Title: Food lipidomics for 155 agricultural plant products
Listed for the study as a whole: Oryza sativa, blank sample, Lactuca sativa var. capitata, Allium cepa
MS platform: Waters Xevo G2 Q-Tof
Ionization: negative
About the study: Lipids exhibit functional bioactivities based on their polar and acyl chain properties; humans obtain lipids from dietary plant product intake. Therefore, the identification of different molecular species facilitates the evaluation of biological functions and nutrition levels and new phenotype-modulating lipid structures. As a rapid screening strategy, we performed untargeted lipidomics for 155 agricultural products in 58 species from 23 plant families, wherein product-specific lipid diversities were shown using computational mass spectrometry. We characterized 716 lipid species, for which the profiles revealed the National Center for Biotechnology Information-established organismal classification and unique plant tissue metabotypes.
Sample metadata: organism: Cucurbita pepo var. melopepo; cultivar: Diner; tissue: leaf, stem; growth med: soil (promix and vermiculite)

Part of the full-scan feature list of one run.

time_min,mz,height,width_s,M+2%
2.75,195.8140,7.0e2,4,-
2.75,106.0431,3.3e2,2,-
2.75,849.5100,2.0e2,2,-
2.76,485.0693,2.5e2,2,-
2.76,465.3038,5.6e2,3,-
2.76,833.4983,2.4e2,3,-
2.76,322.7214,4.4e2,2,-
2.77,257.8228,5.1e2,6,-
2.77,838.5463,3.8e2,4,-
2.77,847.4875,6.1e2,5,-
2.77,854.5265,4.4e2,4,-
2.77,162.8372,2.5e2,2,-
2.78,199.8060,8.2e2,1,-
2.78,261.8960,3.7e2,3,-
2.78,169.8799,3.0e2,2,-
2.78,223.8403,2.4e2,4,-
2.78,773.4679,2.2e2,4,-
2.78,195.8139,6.2e2,3,-
2.78,838.5286,5.5e2,2,-
2.78,318.7222,5.4e2,1,-
2.78,267.2383,4.2e2,2,-
2.78,831.4913,3.8e2,4,-
2.78,828.5089,3.4e2,4,-
2.78,148.0522,2.5e2,3,-
2.79,142.8889,2.0e2,3,-
2.79,855.5080,2.7e2,2,-
2.79,697.4761,2.4e2,1,-
2.80,158.9768,7.1e2,5,-
2.80,107.0248,4.1e2,2,-
2.81,320.7164,3.0e2,4,-
2.81,106.0432,2.6e2,2,-
2.81,672.4608,2.0e2,3,-
2.81,137.0106,2.0e2,3,-
2.81,134.0346,3.2e2,2,-
2.81,123.0583,2.8e2,3,-
2.81,297.8737,2.1e2,2,-
2.81,842.5135,2.0e2,1,-
2.82,221.8449,8.5e2,3,-
2.82,106.0390,2.3e2,3,-
2.82,671.4619,6.3e2,2,-
2.82,695.4590,3.5e2,4,-
2.82,144.8830,3.0e2,6,-
2.82,694.4551,2.3e2,2,-
2.83,418.3367,4.0e2,2,-
2.83,857.5197,2.6e2,2,-
2.84,257.8176,4.1e2,2,-
2.84,162.8384,2.5e2,2,-
2.85,160.8385,2.5e2,2,-
2.85,762.2534,2.2e2,5,-
2.86,934.5647,3.5e2,3,-
2.86,142.8816,2.5e2,1,-
2.86,257.8210,5.9e2,1,-
2.86,162.8425,2.4e2,5,-
2.86,124.0484,2.0e2,2,-
2.87,997.5737,5.6e2,6,-
2.87,850.5599,3.1e2,2,-
2.87,255.8229,5.4e2,4,-
2.87,670.4590,4.8e2,4,-
2.87,695.4712,2.3e2,2,-
2.87,259.8138,2.3e2,3,-
2.89,374.1435,5.2e2,4,-
2.89,671.4600,5.0e2,3,-
2.89,910.5878,3.1e2,3,-
2.89,101.9344,2.5e2,2,-
2.90,864.5662,2.9e2,4,-
2.92,831.4847,7.0e2,3,-
2.92,790.5241,6.2e2,2,-
2.92,320.7201,5.5e2,4,-
2.92,810.4585,2.5e2,4,-
2.92,106.0394,1.9e2,3,-
2.92,158.9772,6.9e2,3,-
2.92,221.8458,6.1e2,3,-
2.93,695.4765,3.1e2,1,-
2.93,827.4990,6.5e2,2,-
2.93,870.5233,4.8e2,2,-
2.93,847.4999,3.9e2,2,-
2.93,694.4506,2.2e2,3,-
2.93,774.4972,7.5e2,4,-
2.93,160.8423,4.3e2,1,-
2.93,513.3076,4.0e2,3,-
2.93,322.7158,2.3e2,3,-
2.94,837.5392,5.1e2,5,-
2.94,142.8816,3.2e2,2,-
2.94,137.0111,3.0e2,2,-
2.94,887.4832,6.5e2,3,-
2.94,965.4983,4.5e2,2,-
2.94,137.0336,3.3e2,2,-
2.95,840.5456,7.9e2,3,-
2.95,833.5207,5.8e2,2,-
2.95,914.3979,2.5e2,1,-
2.95,869.5100,7.5e2,2,-
2.95,827.4870,6.6e2,2,-
2.95,834.5082,4.8e2,4,-
2.96,775.5019,7.8e2,3,-
2.96,187.8601,5.7e2,2,-
2.96,888.4952,4.0e2,3,-
2.96,894.5374,2.5e2,2,-
2.96,790.5158,5.1e2,2,-
2.96,838.5127,3.5e2,3,-
2.96,850.5044,6.0e2,4,-
